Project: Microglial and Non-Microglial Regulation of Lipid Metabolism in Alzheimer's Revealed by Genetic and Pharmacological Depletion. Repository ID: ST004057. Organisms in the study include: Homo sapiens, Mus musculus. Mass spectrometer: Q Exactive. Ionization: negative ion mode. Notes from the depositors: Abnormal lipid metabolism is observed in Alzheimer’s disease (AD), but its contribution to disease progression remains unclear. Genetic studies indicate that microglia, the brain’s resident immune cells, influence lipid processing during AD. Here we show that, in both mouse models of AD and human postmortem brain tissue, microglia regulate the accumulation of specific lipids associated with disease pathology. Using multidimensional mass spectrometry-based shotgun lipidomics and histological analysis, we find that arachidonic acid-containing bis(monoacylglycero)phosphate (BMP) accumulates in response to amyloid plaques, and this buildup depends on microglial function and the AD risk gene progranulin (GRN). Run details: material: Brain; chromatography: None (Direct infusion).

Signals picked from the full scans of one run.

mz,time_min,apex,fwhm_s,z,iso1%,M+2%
533.153,0.68,2.0e3,3,1,42,-
561.949,0.69,1.4e3,3,-,-,-
544.963,0.69,9.0e2,3,-,-,-
519.101,0.69,7.4e2,3,-,-,-
802.843,0.69,6.3e2,3,-,-,-
582.960,0.70,8.8e2,3,-,-,-
679.949,0.70,7.0e2,3,-,-,-
569.130,0.71,3.6e3,5,-,-,-
892.929,0.71,6.5e3,3,-,-,-
992.922,0.71,5.6e3,3,-,-,-
958.921,0.71,5.5e3,5,-,-,-
792.935,0.71,3.8e3,3,-,-,-
926.930,0.71,3.6e3,3,-,-,-
692.942,0.71,2.5e3,5,-,-,-
786.849,0.71,1.9e3,4,-,-,-
518.971,0.71,1.5e3,5,-,-,-
755.945,0.71,1.5e3,5,-,-,-
690.944,0.71,1.3e3,5,-,-,-
821.937,0.71,1.2e3,5,-,-,-
725.936,0.71,1.1e3,5,-,-,-
584.236,0.72,1.7e4,2,-,-,-
596.236,0.72,1.6e4,3,-,-,-
626.247,0.72,1.4e4,2,-,-,-
612.231,0.72,1.4e4,2,-,-,-
726.336,0.72,1.2e4,3,-,-,-
584.200,0.72,1.1e4,2,-,-,-
698.304,0.72,1.1e4,3,-,-,-
740.351,0.72,1.1e4,2,-,-,-
640.262,0.72,1.0e4,3,-,-,-
538.195,0.72,9.5e3,2,-,-,-
512.179,0.72,9.3e3,2,-,-,-
586.216,0.72,8.4e3,4,-,-,-
686.305,0.72,8.1e3,3,-,-,-
614.210,0.72,8.0e3,2,-,-,-
510.163,0.72,7.9e3,2,-,-,-
714.300,0.72,7.8e3,3,-,-,-
610.215,0.72,7.8e3,2,-,-,-
630.242,0.72,7.6e3,2,-,-,-
572.200,0.72,7.6e3,2,-,-,-
708.325,0.72,7.6e3,2,-,-,-
644.258,0.72,7.3e3,2,-,-,-
742.331,0.72,6.9e3,2,-,-,-
696.288,0.72,6.4e3,2,-,-,-
582.184,0.72,6.0e3,2,-,-,-
724.321,0.72,6.0e3,2,-,-,-
622.252,0.72,6.0e3,2,-,-,-
710.304,0.72,6.0e3,4,-,-,-
608.236,0.72,5.8e3,2,-,-,-
586.179,0.72,5.7e3,4,-,-,-
752.351,0.72,5.2e3,2,-,-,-
672.253,0.73,7.6e3,2,-,-,-
572.163,0.73,7.2e3,2,-,-,-
630.204,0.73,5.5e3,3,-,-,-
976.926,0.73,4.6e3,3,-,-,-
842.931,0.73,4.6e3,3,-,-,-
945.928,0.73,4.2e3,3,-,-,-
826.937,0.73,4.1e3,3,-,-,-
942.924,0.73,3.3e3,3,-,-,-
629.953,0.73,3.3e3,3,-,-,-
910.935,0.73,3.1e3,3,-,-,-
626.950,0.73,2.5e3,4,-,-,-
572.126,0.73,1.8e3,5,-,-,-
605.956,0.73,1.8e3,4,-,-,-
570.146,0.73,1.8e3,3,-,-,-
587.235,0.73,1.5e3,5,-,-,-
698.948,0.73,1.3e3,3,-,-,-
587.256,0.73,1.3e3,5,-,-,-
545.955,0.74,8.2e3,3,-,-,-
645.948,0.74,7.4e3,2,-,-,-
595.951,0.74,7.1e3,3,-,-,-
695.944,0.74,6.8e3,3,-,-,-
761.936,0.74,6.8e3,3,-,-,-
911.926,0.74,6.5e3,3,-,-,-
961.922,0.74,6.4e3,3,-,-,-
811.932,0.74,6.4e3,4,-,-,-
745.941,0.74,6.2e3,3,-,-,-
861.929,0.74,6.2e3,3,-,-,-
711.939,0.74,5.8e3,3,-,-,-
661.943,0.74,5.6e3,3,-,-,-
876.933,0.74,5.5e3,3,-,-,-
611.946,0.74,5.5e3,3,-,-,-
776.940,0.74,5.4e3,3,-,-,-
795.938,0.74,5.4e3,3,-,-,-
610.955,0.74,5.1e3,4,-,-,-
710.948,0.74,5.0e3,3,-,-,-
845.934,0.74,5.0e3,2,-,-,-
676.946,0.74,5.0e3,3,-,-,-
660.952,0.74,4.9e3,3,-,-,-
726.943,0.74,4.7e3,3,-,-,-
560.958,0.74,4.6e3,3,-,-,-
895.931,0.74,4.5e3,2,-,-,-
977.917,0.74,4.2e3,3,-,-,-
877.923,0.74,4.2e3,3,-,-,-
506.950,0.74,4.1e3,3,-,-,-
810.941,0.74,4.1e3,4,-,-,-
927.919,0.74,3.5e3,3,-,-,-
529.960,0.74,3.4e3,4,-,-,-
576.953,0.74,3.2e3,4,-,-,-
827.926,0.74,3.0e3,3,-,-,-
511.953,0.74,2.7e3,4,-,-,-
579.956,0.74,2.5e3,3,-,-,-
995.924,0.74,2.3e3,4,-,-,-
548.958,0.74,2.3e3,3,-,-,-
526.957,0.74,2.1e3,3,-,-,-
742.938,0.74,1.9e3,3,-,-,-
636.858,0.74,1.5e3,3,-,-,-
960.932,0.74,1.5e3,3,-,-,-
587.190,0.75,3.0e2,10,-,-,-
586.731,0.75,2.6e2,5,-,-,-
663.334,0.78,1.8e2,4,-,-,-
586.700,0.80,2.8e2,7,-,-,-
586.670,0.80,2.5e2,10,-,-,-
586.185,0.80,1.7e2,8,-,-,-
586.661,0.81,2.7e2,10,-,-,-
586.721,0.82,2.6e2,2,-,-,-
587.215,0.82,1.8e2,4,-,-,-
586.638,0.84,2.7e2,6,-,-,-
663.341,0.85,2.0e2,13,-,-,-
586.593,0.85,1.6e2,3,-,-,-
587.105,0.89,1.9e2,9,-,-,-
587.137,0.94,3.3e2,6,-,-,-
587.156,0.94,2.8e2,7,-,-,-
586.116,0.95,2.3e2,7,-,-,-
586.125,0.95,1.8e2,5,-,-,-
586.589,0.96,1.9e2,5,-,-,-
586.105,0.97,1.8e2,2,-,-,-
587.212,0.97,1.4e2,4,-,-,-
586.728,0.98,1.4e2,3,-,-,-
586.738,0.99,1.4e2,2,-,-,-
586.613,1.00,2.6e2,10,-,-,-
587.132,1.01,2.9e2,5,-,-,-
758.566,1.06,7.2e4,25,-,-,-
877.669,1.07,7.4e4,6,-,-,-
902.635,1.07,7.4e4,6,-,-,-
760.581,1.07,6.9e4,4,-,-,-
809.561,1.07,6.6e4,5,-,-,-
904.927,1.07,6.0e4,4,-,-,-
659.516,1.08,7.4e4,9,-,-,-
934.937,1.08,6.7e4,3,-,-,-
753.559,1.08,6.4e4,3,-,-,-
873.593,1.08,5.1e4,7,-,-,-
779.476,1.10,7.2e4,5,-,-,-
783.568,1.10,6.9e4,4,-,-,-
741.500,1.10,6.3e4,5,-,-,-
830.624,1.12,6.6e4,16,-,-,-
855.519,1.12,6.2e4,8,-,-,-
742.493,1.12,6.7e4,5,-,-,-
675.938,1.13,7.0e4,6,-,-,-
663.055,1.13,6.1e4,7,-,-,-
903.601,1.13,6.0e4,12,-,-,-
538.956,1.14,5.5e4,7,-,-,-
876.524,1.15,6.3e4,3,-,-,-
604.476,1.15,5.6e4,4,-,-,-
810.597,1.15,5.5e4,4,-,-,-
958.916,1.16,5.8e4,3,-,-,-
754.549,1.17,6.9e4,11,-,-,-
770.566,1.18,6.4e4,7,-,-,-
501.279,1.18,5.8e4,3,-,-,-
531.302,1.19,7.4e4,8,-,-,-
834.575,1.19,7.4e4,7,-,-,-
641.524,1.19,6.2e4,5,-,-,-
795.593,1.19,5.9e4,4,-,-,-
810.940,1.19,5.9e4,10,-,-,-
676.945,1.20,7.1e4,14,-,-,-
746.408,1.22,6.1e4,3,-,-,-
918.829,1.23,6.1e4,6,-,-,-
816.545,1.23,6.1e4,5,-,-,-
656.572,1.23,5.8e4,10,-,-,-
631.541,1.23,5.7e4,4,-,-,-
890.680,1.23,5.6e4,6,-,-,-
720.856,1.24,7.3e4,5,-,-,-
856.533,1.24,6.7e4,10,-,-,-
681.500,1.24,6.3e4,5,-,-,-
974.782,1.24,5.8e4,5,-,-,-
759.937,1.25,7.1e4,7,-,-,-
776.939,1.25,7.1e4,24,-,-,-
818.579,1.25,7.1e4,3,-,-,-
625.941,1.26,6.4e4,6,-,-,-
873.593,1.26,5.4e4,3,-,-,-
806.498,1.26,7.4e4,17,-,-,-
659.516,1.26,7.0e4,4,-,-,-
946.577,1.26,6.2e4,19,-,-,-
779.477,1.27,7.4e4,14,-,-,-
851.609,1.27,6.9e4,13,-,-,-
654.556,1.27,6.9e4,14,-,-,-
751.425,1.27,6.4e4,3,-,-,-
568.265,1.27,6.1e4,4,-,-,-
632.445,1.27,5.9e4,8,-,-,-
755.497,1.27,5.6e4,5,-,-,-
895.577,1.28,7.5e4,5,-,-,-
904.927,1.28,7.3e4,9,-,-,-
800.562,1.28,7.1e4,17,-,-,-
878.517,1.28,7.1e4,13,-,-,-
501.279,1.28,7.1e4,12,-,-,-
858.923,1.28,7.0e4,14,-,-,-
846.615,1.28,6.6e4,5,-,-,-
613.493,1.28,6.2e4,8,-,-,-
697.015,1.29,7.5e4,4,-,-,-
819.571,1.29,6.3e4,6,-,-,-
874.485,1.29,6.0e4,16,-,-,-
